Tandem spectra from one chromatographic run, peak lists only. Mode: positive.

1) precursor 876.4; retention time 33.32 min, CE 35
{"mz": 390.1, "i": 7.6}
{"mz": 396.4, "i": 6.8}
{"mz": 632.6, "i": 25.9}
{"mz": 673.3, "i": 5.8}
{"mz": 734.6, "i": 6.3}
{"mz": 739.9, "i": 10.2}
{"mz": 740.9, "i": 6.2}
{"mz": 747.5, "i": 5.6}
{"mz": 753.0, "i": 5.6}
{"mz": 761.8, "i": 45.8}
{"mz": 780.0, "i": 10.3}
{"mz": 786.0, "i": 6.4}
{"mz": 789.5, "i": 6.4}
{"mz": 798.1, "i": 5.7}
{"mz": 815.8, "i": 7.9}
{"mz": 816.8, "i": 9.3}
{"mz": 830.0, "i": 15.0}
{"mz": 831.3, "i": 6.7}
{"mz": 832.4, "i": 8.1}
{"mz": 837.8, "i": 13.2}
{"mz": 839.9, "i": 26.8}
{"mz": 844.2, "i": 5.8}
{"mz": 846.4, "i": 6.4}
{"mz": 855.9, "i": 16.7}
{"mz": 857.1, "i": 8.4}
{"mz": 857.9, "i": 100.0}
{"mz": 858.6, "i": 85.9}
{"mz": 859.5, "i": 8.6}

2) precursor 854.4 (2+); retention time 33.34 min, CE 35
{"mz": 558.4, "i": 8.5}
{"mz": 610.2, "i": 19.9}
{"mz": 670.5, "i": 17.5}
{"mz": 697.3, "i": 18.5}
{"mz": 718.0, "i": 23.4}
{"mz": 725.7, "i": 11.9}
{"mz": 732.0, "i": 9.1}
{"mz": 739.8, "i": 34.5}
{"mz": 741.1, "i": 13.1}
{"mz": 769.3, "i": 18.9}
{"mz": 782.4, "i": 15.9}
{"mz": 793.8, "i": 8.5}
{"mz": 807.9, "i": 16.4}
{"mz": 810.4, "i": 13.2}
{"mz": 816.0, "i": 9.2}
{"mz": 818.0, "i": 13.9}
{"mz": 819.6, "i": 11.4}
{"mz": 824.5, "i": 9.5}
{"mz": 826.3, "i": 11.6}
{"mz": 833.9, "i": 17.4}
{"mz": 835.0, "i": 18.2}
{"mz": 835.9, "i": 100.0}
{"mz": 836.7, "i": 76.2}
{"mz": 837.6, "i": 21.7}
{"mz": 901.4, "i": 10.3}
{"mz": 958.6, "i": 8.8}
{"mz": 1045.6, "i": 18.3}
{"mz": 1132.8, "i": 16.6}

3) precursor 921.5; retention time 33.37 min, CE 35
{"mz": 462.0, "i": 12.3}
{"mz": 579.3, "i": 33.1}
{"mz": 669.4, "i": 11.1}
{"mz": 678.3, "i": 11.6}
{"mz": 694.0, "i": 13.2}
{"mz": 694.7, "i": 24.5}
{"mz": 707.0, "i": 11.8}
{"mz": 784.7, "i": 12.3}
{"mz": 793.3, "i": 30.1}
{"mz": 799.1, "i": 10.7}
{"mz": 804.4, "i": 34.9}
{"mz": 806.9, "i": 47.3}
{"mz": 822.5, "i": 11.3}
{"mz": 848.8, "i": 11.2}
{"mz": 858.6, "i": 11.0}
{"mz": 864.8, "i": 13.0}
{"mz": 873.3, "i": 11.2}
{"mz": 874.8, "i": 20.5}
{"mz": 884.8, "i": 31.8}
{"mz": 889.0, "i": 15.0}
{"mz": 891.0, "i": 17.5}
{"mz": 893.3, "i": 19.4}
{"mz": 894.0, "i": 11.3}
{"mz": 901.4, "i": 15.5}
{"mz": 902.2, "i": 11.6}
{"mz": 902.9, "i": 79.7}
{"mz": 903.6, "i": 100.0}
{"mz": 905.7, "i": 17.0}

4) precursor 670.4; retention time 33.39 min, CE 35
{"mz": 442.5, "i": 5.3}
{"mz": 470.5, "i": 5.8}
{"mz": 513.5, "i": 18.4}
{"mz": 524.1, "i": 9.4}
{"mz": 534.0, "i": 9.4}
{"mz": 534.8, "i": 6.3}
{"mz": 541.5, "i": 37.2}
{"mz": 548.3, "i": 5.2}
{"mz": 554.5, "i": 4.9}
{"mz": 555.8, "i": 21.4}
{"mz": 571.4, "i": 5.3}
{"mz": 575.9, "i": 11.4}
{"mz": 577.0, "i": 13.7}
{"mz": 581.5, "i": 6.0}
{"mz": 597.9, "i": 7.7}
{"mz": 608.1, "i": 4.8}
{"mz": 611.0, "i": 5.4}
{"mz": 623.8, "i": 8.1}
{"mz": 625.8, "i": 13.5}
{"mz": 626.9, "i": 5.9}
{"mz": 632.0, "i": 8.0}
{"mz": 633.6, "i": 19.3}
{"mz": 634.5, "i": 8.8}
{"mz": 642.3, "i": 29.0}
{"mz": 649.9, "i": 8.6}
{"mz": 651.9, "i": 100.0}
{"mz": 653.0, "i": 47.2}
{"mz": 670.8, "i": 5.6}

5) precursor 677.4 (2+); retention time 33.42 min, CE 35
{"mz": 461.7, "i": 16.3}
{"mz": 517.9, "i": 9.9}
{"mz": 540.9, "i": 13.7}
{"mz": 555.0, "i": 11.7}
{"mz": 562.0, "i": 18.0}
{"mz": 562.9, "i": 26.9}
{"mz": 564.0, "i": 47.6}
{"mz": 575.4, "i": 59.5}
{"mz": 579.3, "i": 26.0}
{"mz": 583.0, "i": 14.5}
{"mz": 583.9, "i": 9.2}
{"mz": 605.2, "i": 10.1}
{"mz": 610.1, "i": 18.8}
{"mz": 613.4, "i": 18.7}
{"mz": 619.0, "i": 30.2}
{"mz": 640.9, "i": 23.0}
{"mz": 657.1, "i": 16.5}
{"mz": 658.2, "i": 11.7}
{"mz": 659.0, "i": 100.0}
{"mz": 660.1, "i": 29.6}
{"mz": 668.4, "i": 16.9}
{"mz": 804.6, "i": 8.3}
{"mz": 822.4, "i": 8.6}
{"mz": 874.4, "i": 13.3}
{"mz": 921.6, "i": 17.1}
{"mz": 922.5, "i": 8.9}
{"mz": 989.4, "i": 15.7}
{"mz": 1034.7, "i": 27.9}

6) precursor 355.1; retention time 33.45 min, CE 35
{"mz": 261.0, "i": 3.2}
{"mz": 267.0, "i": 100.0}
{"mz": 284.9, "i": 9.4}
{"mz": 311.0, "i": 6.6}
{"mz": 327.2, "i": 3.6}
{"mz": 336.3, "i": 10.2}
{"mz": 337.0, "i": 40.4}
{"mz": 354.8, "i": 4.2}

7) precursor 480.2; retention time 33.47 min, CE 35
{"mz": 235.0, "i": 7.0}
{"mz": 237.2, "i": 4.3}
{"mz": 252.5, "i": 9.4}
{"mz": 253.2, "i": 45.7}
{"mz": 334.1, "i": 8.2}
{"mz": 352.2, "i": 43.9}
{"mz": 363.2, "i": 4.9}
{"mz": 364.8, "i": 5.1}
{"mz": 365.4, "i": 6.9}
{"mz": 381.4, "i": 11.0}
{"mz": 386.2, "i": 4.6}
{"mz": 387.0, "i": 6.7}
{"mz": 391.3, "i": 4.1}
{"mz": 408.4, "i": 4.7}
{"mz": 434.2, "i": 7.6}
{"mz": 435.2, "i": 11.7}
{"mz": 436.1, "i": 10.8}
{"mz": 437.1, "i": 5.8}
{"mz": 439.0, "i": 4.9}
{"mz": 443.9, "i": 11.0}
{"mz": 445.1, "i": 6.0}
{"mz": 451.6, "i": 5.2}
{"mz": 452.2, "i": 27.6}
{"mz": 460.0, "i": 5.5}
{"mz": 461.3, "i": 20.8}
{"mz": 462.1, "i": 100.0}
{"mz": 463.1, "i": 14.4}
{"mz": 480.5, "i": 4.1}

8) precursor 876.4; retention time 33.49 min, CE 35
{"mz": 390.1, "i": 7.2}
{"mz": 396.2, "i": 6.6}
{"mz": 412.6, "i": 9.9}
{"mz": 607.8, "i": 7.5}
{"mz": 632.5, "i": 28.2}
{"mz": 740.2, "i": 8.1}
{"mz": 762.1, "i": 30.9}
{"mz": 768.8, "i": 5.9}
{"mz": 778.9, "i": 6.5}
{"mz": 782.9, "i": 5.8}
{"mz": 789.1, "i": 6.4}
{"mz": 798.3, "i": 5.9}
{"mz": 805.0, "i": 9.7}
{"mz": 813.4, "i": 5.8}
{"mz": 816.9, "i": 5.9}
{"mz": 822.0, "i": 10.4}
{"mz": 829.7, "i": 13.1}
{"mz": 831.5, "i": 8.5}
{"mz": 832.5, "i": 14.5}
{"mz": 837.8, "i": 10.4}
{"mz": 839.8, "i": 21.8}
{"mz": 840.7, "i": 7.2}
{"mz": 853.4, "i": 6.2}
{"mz": 855.6, "i": 8.9}
{"mz": 856.9, "i": 12.2}
{"mz": 857.8, "i": 83.7}
{"mz": 858.6, "i": 100.0}
{"mz": 861.7, "i": 6.8}

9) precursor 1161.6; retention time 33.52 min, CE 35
{"mz": 429.4, "i": 17.7}
{"mz": 484.4, "i": 20.9}
{"mz": 501.3, "i": 26.9}
{"mz": 561.6, "i": 21.3}
{"mz": 625.3, "i": 25.5}
{"mz": 632.3, "i": 50.3}
{"mz": 659.1, "i": 17.6}
{"mz": 744.5, "i": 32.3}
{"mz": 747.4, "i": 30.7}
{"mz": 754.4, "i": 28.6}
{"mz": 772.2, "i": 19.0}
{"mz": 859.6, "i": 20.7}
{"mz": 876.3, "i": 25.0}
{"mz": 940.8, "i": 33.7}
{"mz": 950.2, "i": 18.1}
{"mz": 957.1, "i": 18.7}
{"mz": 961.1, "i": 18.0}
{"mz": 1041.0, "i": 23.5}
{"mz": 1046.5, "i": 77.7}
{"mz": 1053.8, "i": 27.2}
{"mz": 1066.3, "i": 25.1}
{"mz": 1089.7, "i": 24.1}
{"mz": 1114.8, "i": 25.6}
{"mz": 1117.4, "i": 19.5}
{"mz": 1131.7, "i": 32.4}
{"mz": 1142.9, "i": 79.8}
{"mz": 1143.8, "i": 100.0}
{"mz": 1144.7, "i": 33.3}

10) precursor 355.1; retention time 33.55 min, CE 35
{"mz": 267.0, "i": 100.0}
{"mz": 284.9, "i": 14.6}
{"mz": 311.1, "i": 5.0}
{"mz": 319.2, "i": 3.5}
{"mz": 336.8, "i": 47.4}
{"mz": 339.0, "i": 5.0}
{"mz": 355.0, "i": 4.5}

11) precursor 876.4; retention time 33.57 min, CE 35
{"mz": 358.2, "i": 4.7}
{"mz": 390.4, "i": 3.8}
{"mz": 632.5, "i": 13.3}
{"mz": 739.7, "i": 5.7}
{"mz": 740.6, "i": 5.8}
{"mz": 741.8, "i": 3.7}
{"mz": 747.7, "i": 3.5}
{"mz": 748.7, "i": 3.5}
{"mz": 761.7, "i": 27.3}
{"mz": 762.9, "i": 5.5}
{"mz": 781.8, "i": 4.6}
{"mz": 796.8, "i": 4.1}
{"mz": 803.8, "i": 4.5}
{"mz": 813.0, "i": 4.9}
{"mz": 829.9, "i": 3.7}
{"mz": 832.7, "i": 8.4}
{"mz": 838.0, "i": 4.1}
{"mz": 839.4, "i": 11.2}
{"mz": 840.1, "i": 5.4}
{"mz": 844.4, "i": 4.2}
{"mz": 846.6, "i": 6.5}
{"mz": 856.0, "i": 7.9}
{"mz": 857.2, "i": 13.2}
{"mz": 858.3, "i": 100.0}
{"mz": 859.4, "i": 6.0}
{"mz": 861.9, "i": 5.0}
{"mz": 862.9, "i": 4.2}
{"mz": 867.4, "i": 6.3}

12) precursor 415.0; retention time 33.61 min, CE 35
{"mz": 184.0, "i": 3.9}
{"mz": 226.2, "i": 3.4}
{"mz": 244.1, "i": 5.8}
{"mz": 280.8, "i": 3.0}
{"mz": 299.2, "i": 5.7}
{"mz": 301.1, "i": 7.2}
{"mz": 315.2, "i": 4.7}
{"mz": 320.8, "i": 11.0}
{"mz": 327.0, "i": 86.9}
{"mz": 329.1, "i": 5.1}
{"mz": 335.1, "i": 3.5}
{"mz": 343.1, "i": 4.1}
{"mz": 344.6, "i": 13.0}
{"mz": 357.0, "i": 5.2}
{"mz": 359.0, "i": 3.8}
{"mz": 369.1, "i": 7.7}
{"mz": 370.1, "i": 6.2}
{"mz": 371.0, "i": 15.0}
{"mz": 374.0, "i": 4.6}
{"mz": 378.5, "i": 3.0}
{"mz": 379.2, "i": 11.7}
{"mz": 387.1, "i": 5.4}
{"mz": 395.1, "i": 4.9}
{"mz": 396.3, "i": 47.8}
{"mz": 397.1, "i": 100.0}
{"mz": 398.1, "i": 6.2}
{"mz": 399.0, "i": 5.3}
{"mz": 415.4, "i": 3.1}

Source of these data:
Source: Homo sapiens
Mass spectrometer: Thermo LTQ XL
Preparation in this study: Sweat pooled, frozen, lyophilized; SDS-PAGE in 2 gels (175 ug peptides or 2 ug protein), slices excised, in-gel digested, reversed-phase nanoLC-MS/MS (Easy-Spray PepMap) on LTQ XL.
Method: gel loaded with 175ug_Peptide
Fraction: gel slice 10
Material: sweat
Treatment: exercise on treadmill
This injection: chromatography: Reversed phase; Easy-Spray PepMap 50µm x 150µm, 100Å, 2µm
Data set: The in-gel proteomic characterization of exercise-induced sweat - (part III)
